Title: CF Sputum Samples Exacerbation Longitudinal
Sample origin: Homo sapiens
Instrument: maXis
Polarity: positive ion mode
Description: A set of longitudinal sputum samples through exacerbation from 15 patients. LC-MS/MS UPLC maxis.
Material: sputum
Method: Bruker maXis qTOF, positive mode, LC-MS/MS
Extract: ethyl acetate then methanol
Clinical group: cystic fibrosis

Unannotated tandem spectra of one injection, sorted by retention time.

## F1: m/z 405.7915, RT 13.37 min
peak_list <- data.frame(mass = c(111.1160, 134.9999, 214.9240, 215.9982, 224.9398, 232.9334, 232.9557, 259.8436, 267.7857, 277.9503, 278.8502, 283.2543, 295.2022, 304.3290, 309.2091, 309.3666, 310.9017, 312.8895, 313.2037, 321.2159, 327.9054, 328.3741, 329.9122, 331.2197, 331.8853, 332.2189, 338.2093, 339.2230, 341.8638, 352.9230, 353.2248, 354.8920, 356.9112, 359.8801, 361.8915, 380.8904),
  relInt = c(30, 28, 30, 28, 26, 41, 26, 33, 27, 32, 25, 25, 66, 27, 25, 26, 25, 31, 54, 65, 34, 25, 28, 55, 38, 50, 39, 100, 38, 30, 28, 25, 28, 25, 26, 26))

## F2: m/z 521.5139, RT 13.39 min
peak_list <- data.frame(mass = c(104.1098, 182.1527, 215.0545, 241.1120, 333.9769, 335.0471, 354.8987, 360.9002, 362.8954, 365.3412, 378.9005, 381.8582, 386.9855, 398.8000, 398.8358, 406.8406, 407.4108, 418.8340, 425.4828, 431.5182, 433.4800, 433.5091, 437.9042, 442.4806, 443.3560, 451.4940, 452.8772, 458.8217, 471.9895, 480.4846, 480.8337, 480.8773, 480.9777, 498.4885, 507.5087, 508.0138),
  relInt = c(34, 34, 28, 38, 50, 27, 28, 29, 41, 40, 30, 34, 27, 51, 27, 25, 28, 31, 29, 40, 42, 30, 29, 36, 35, 37, 33, 33, 31, 36, 40, 37, 46, 100, 38, 31))

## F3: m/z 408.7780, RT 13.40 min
peak_list <- data.frame(mass = c(121.9673, 180.9620, 214.9245, 256.9069, 288.0542, 292.8536, 293.9070, 295.1961, 295.7009, 299.8530, 302.8484, 313.2123, 314.2061, 318.8688, 323.2407, 323.8887, 324.3652, 329.9050, 334.8613, 336.4000, 336.8628, 337.2082, 337.8836, 339.2239, 341.9117, 343.3616, 347.4213, 352.3837, 353.0004, 356.2272, 358.3790, 363.2519, 363.9046, 364.8620, 370.8853, 387.8590),
  relInt = c(54, 53, 74, 53, 61, 55, 53, 55, 61, 61, 73, 100, 68, 62, 69, 60, 58, 61, 65, 57, 54, 54, 72, 79, 64, 60, 53, 55, 57, 63, 54, 64, 61, 57, 88, 56))

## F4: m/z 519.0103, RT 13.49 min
peak_list <- data.frame(mass = c(135.0508, 138.0532, 186.0818, 309.2126, 324.0141, 325.1794, 330.8492, 354.8725, 379.7842, 403.8714, 405.8336, 408.9548, 424.4777, 424.8304, 432.8670, 436.3231, 436.8553, 442.4915, 442.7737, 445.3193, 450.8381, 451.4908, 452.0009, 452.9068, 457.8064, 457.9951, 458.3274, 462.8805, 471.2504, 472.8503, 473.8202, 480.4797, 489.4913, 498.4952, 507.4985, 517.2138),
  relInt = c(57, 51, 53, 45, 59, 71, 45, 68, 44, 56, 49, 51, 56, 57, 59, 51, 41, 100, 44, 47, 56, 47, 47, 46, 62, 48, 50, 41, 43, 54, 69, 54, 53, 46, 50, 56))

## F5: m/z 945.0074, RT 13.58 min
peak_list <- data.frame(mass = c(607.5240, 634.3269, 638.7103, 638.7707, 655.7067, 713.9147, 717.3540, 724.0807, 764.1533, 764.9952, 776.7039, 781.3699, 783.5856, 785.6089, 789.6139, 791.1917, 791.7797, 809.6427, 834.6822, 922.0449, 941.6617),
  relInt = c(44, 57, 28, 49, 49, 66, 92, 84, 80, 10, 33, 39, 100, 82, 51, 72, 61, 93, 52, 51, 26))

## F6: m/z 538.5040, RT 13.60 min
peak_list <- data.frame(mass = c(234.0688, 258.8948, 318.8795, 334.0060, 340.6843, 355.8254, 361.3994, 364.3224, 364.8050, 370.8855, 379.4236, 383.3141, 386.4337, 394.8513, 395.4844, 396.1852, 404.4852, 408.8300, 411.8456, 413.8108, 422.4995, 423.3713, 423.8014, 424.5023, 439.1879, 442.4513, 442.4922, 447.7838, 451.4959, 460.8062, 463.8230, 468.8686, 472.7638, 473.1706, 478.8370, 498.5105),
  relInt = c(37, 39, 36, 47, 62, 30, 54, 50, 48, 36, 33, 37, 59, 58, 40, 37, 50, 64, 36, 36, 34, 40, 40, 37, 43, 34, 64, 49, 100, 30, 57, 51, 36, 43, 38, 47))

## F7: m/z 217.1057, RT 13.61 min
peak_list <- data.frame(mass = c(100.9911, 101.9539, 104.9807, 112.9232, 113.9641, 126.9785, 128.9913, 134.9442, 136.9224, 146.0076, 149.0145, 152.9548, 153.0156, 154.9121, 154.9344, 155.9194, 156.9250, 156.9674, 159.9688, 160.9217, 164.9277, 170.9639, 173.0770, 173.9395, 174.9752, 175.9321, 176.9340, 176.9737, 191.9425, 192.9489, 192.9751, 196.9572, 199.9998, 200.9546, 212.9263, 217.1023),
  relInt = c(58, 47, 34, 36, 47, 34, 50, 51, 36, 50, 43, 59, 39, 34, 39, 67, 47, 43, 40, 45, 54, 39, 44, 100, 40, 61, 34, 42, 45, 37, 41, 47, 61, 34, 37, 43))

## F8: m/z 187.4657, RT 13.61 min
peak_list <- data.frame(mass = c(86.0162, 98.9603, 100.9280, 100.9540, 102.9434, 103.8601, 103.9535, 106.9083, 113.9683, 116.9299, 120.0233, 120.9518, 121.1028, 121.9673, 122.9473, 123.9800, 126.9493, 128.9687, 131.9625, 132.9612, 136.0402, 142.9837, 147.0869, 149.1165, 156.9749, 158.9735, 162.9579, 164.9814, 167.9394, 169.9026, 172.9828, 176.9817, 183.9163),
  relInt = c(55, 90, 43, 57, 52, 26, 100, 32, 43, 91, 75, 68, 84, 71, 70, 90, 62, 87, 61, 49, 77, 94, 56, 45, 39, 78, 81, 83, 73, 74, 52, 78, 82))

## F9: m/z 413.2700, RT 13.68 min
peak_list <- data.frame(mass = c(197.0801, 290.9121, 292.9101, 295.0955, 299.9185, 302.0938, 308.3278, 310.9206, 312.3316, 312.8453, 316.8525, 317.1723, 326.4007, 326.8831, 327.8982, 329.8544, 331.9034, 332.8663, 333.8647, 334.8648, 335.8745, 336.8631, 336.8959, 337.8909, 341.3753, 347.1987, 348.9327, 350.8783, 352.8725, 353.8722, 354.8778, 367.8637, 368.8874, 369.8858, 370.8851, 388.9054),
  relInt = c(30, 29, 55, 27, 32, 29, 29, 38, 31, 30, 65, 38, 33, 30, 31, 30, 40, 31, 28, 94, 27, 48, 28, 31, 27, 30, 28, 71, 100, 31, 45, 27, 47, 37, 44, 34))

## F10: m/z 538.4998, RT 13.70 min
peak_list <- data.frame(mass = c(158.9685, 363.8743, 384.9641, 388.8788, 392.3717, 395.4799, 396.3555, 398.3152, 402.8482, 412.3344, 423.8383, 431.8283, 433.4883, 435.8243, 438.3916, 442.4870, 442.9933, 450.3311, 451.4966, 454.8572, 460.5072, 465.3158, 474.8648, 476.8097, 480.4879, 480.9864, 489.4997, 498.4993, 498.9861, 499.0172, 507.4373, 507.5015, 507.9933, 510.0146, 519.0334, 519.5051),
  relInt = c(24, 16, 26, 20, 20, 27, 27, 22, 19, 22, 21, 29, 24, 16, 17, 28, 21, 21, 49, 20, 18, 17, 18, 18, 100, 22, 24, 24, 19, 24, 22, 49, 16, 19, 25, 18))

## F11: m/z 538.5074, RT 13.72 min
peak_list <- data.frame(mass = c(394.8988, 395.4818, 416.3084, 420.8811, 422.3972, 422.8575, 424.4680, 425.8401, 428.3407, 433.4863, 434.8278, 439.7845, 442.4921, 446.8326, 451.4930, 454.8148, 455.3625, 457.8247, 459.3164, 469.8258, 476.8445, 477.2227, 480.4890, 498.5035, 498.5550, 507.5041, 507.9978, 508.5182, 510.0109, 510.3060, 510.5124, 512.4483, 515.0511, 515.5480, 516.5291, 519.8090),
  relInt = c(27, 33, 26, 25, 26, 32, 44, 26, 35, 29, 27, 24, 70, 31, 48, 28, 38, 31, 29, 28, 24, 26, 83, 87, 29, 100, 31, 32, 59, 32, 24, 39, 24, 24, 24, 35))

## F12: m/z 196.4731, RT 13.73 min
peak_list <- data.frame(mass = c(116.9324, 116.9794, 118.9443, 120.9539, 123.0489, 124.9659, 125.0082, 125.9646, 127.0144, 131.0018, 131.9534, 131.9762, 134.9451, 135.0531, 138.9531, 143.9491, 152.9512, 154.0711, 156.9639, 157.9639, 160.9924, 164.9712, 166.9736, 168.9286, 169.1408, 170.9620, 173.9395, 174.9739, 175.1727, 175.9744, 178.9863, 179.9701, 180.0983, 180.9513, 182.9352, 194.9101),
  relInt = c(13, 17, 17, 11, 22, 11, 17, 12, 12, 11, 20, 15, 24, 11, 58, 16, 12, 14, 55, 12, 15, 13, 16, 11, 15, 12, 14, 100, 6, 11, 15, 14, 12, 22, 18, 9))

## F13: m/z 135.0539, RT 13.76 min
peak_list <- data.frame(mass = c(51.9403, 105.0562, 106.0658, 106.1237, 110.9734, 115.9678, 116.9320, 117.9328, 118.0690, 120.0805, 121.0879, 122.0904, 123.1085, 132.9314),
  relInt = c(3, 24, 65, 6, 32, 28, 39, 21, 38, 27, 100, 25, 21, 26))

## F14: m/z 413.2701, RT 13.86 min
peak_list <- data.frame(mass = c(216.0216, 243.9386, 277.9636, 301.1423, 319.8575, 320.8442, 321.2164, 321.9146, 324.8708, 331.2221, 334.8632, 339.2190, 339.4035, 351.8833, 352.8738, 353.8695, 354.8730, 355.8855, 357.8668, 360.8660, 368.9032, 370.3567, 370.8848, 371.8773, 372.0132, 372.1091, 372.8795, 376.0353, 376.8539, 377.2017, 377.8591, 386.9080, 388.2799, 388.8954, 390.8881, 392.0012),
  relInt = c(36, 33, 27, 43, 36, 29, 28, 32, 25, 25, 75, 39, 33, 27, 100, 45, 47, 40, 27, 27, 29, 26, 90, 38, 28, 25, 53, 27, 27, 26, 35, 26, 26, 59, 54, 35))

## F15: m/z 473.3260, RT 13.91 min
peak_list <- data.frame(mass = c(211.1412, 260.9033, 294.8972, 338.8318, 338.9160, 352.8396, 353.1350, 359.3781, 360.8700, 364.3300, 368.8798, 375.8694, 382.8856, 383.3452, 386.8289, 388.8929, 391.9145, 395.8168, 396.8906, 398.3232, 404.8759, 405.8651, 408.3433, 408.8260, 413.2681, 415.0100, 416.0811, 417.8082, 418.3657, 419.3269, 425.5075, 430.5100, 430.8570, 434.8533, 441.7106, 473.3239),
  relInt = c(32, 26, 29, 45, 32, 33, 31, 45, 28, 33, 32, 38, 29, 49, 32, 36, 36, 31, 28, 43, 32, 39, 36, 41, 63, 34, 37, 31, 51, 38, 32, 34, 27, 38, 32, 100))

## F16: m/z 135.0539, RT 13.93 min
peak_list <- data.frame(mass = c(88.9498, 91.0512, 95.0208, 97.9315, 97.9577, 97.9896, 106.9598, 110.9817, 115.9742, 116.9294, 117.9306, 118.9204, 119.0854, 120.9452, 121.0878, 121.1138, 124.9773, 125.0549),
  relInt = c(26, 42, 65, 59, 100, 45, 44, 57, 59, 64, 54, 41, 46, 51, 77, 15, 64, 5))

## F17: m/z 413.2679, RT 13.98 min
peak_list <- data.frame(mass = c(204.8982, 301.1396, 307.3571, 309.8604, 310.9214, 314.3714, 316.8463, 317.8674, 320.3489, 325.2214, 328.1577, 329.8276, 330.8926, 334.8673, 336.8710, 338.9061, 351.9057, 352.8773, 354.8807, 355.2137, 355.8855, 360.9002, 361.2796, 362.2853, 369.8794, 370.8883, 371.8782, 371.9172, 372.8802, 383.3569, 383.8559, 388.2903, 388.8894, 396.8589, 409.8810, 413.2726),
  relInt = c(23, 32, 24, 30, 23, 24, 22, 26, 26, 28, 28, 27, 25, 32, 26, 42, 23, 38, 23, 23, 29, 30, 25, 23, 22, 100, 24, 31, 29, 26, 24, 24, 76, 23, 24, 32))

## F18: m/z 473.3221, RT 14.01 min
peak_list <- data.frame(mass = c(150.0114, 168.0477, 200.0650, 267.1119, 267.1510, 270.1193, 295.8858, 315.9189, 321.8610, 324.9211, 328.8647, 331.1424, 335.1819, 347.8480, 348.1599, 352.8845, 354.8667, 355.1462, 361.9028, 370.3874, 374.8553, 375.2060, 390.8279, 391.9500, 392.8114, 392.8528, 393.3145, 393.7369, 393.8534, 394.8315, 396.8589, 405.2845, 412.8398, 414.3535, 416.3206, 439.8763),
  relInt = c(70, 50, 100, 47, 50, 49, 46, 51, 59, 51, 47, 55, 51, 56, 50, 59, 47, 72, 61, 59, 48, 54, 52, 47, 65, 49, 47, 56, 65, 59, 48, 54, 61, 49, 47, 51))
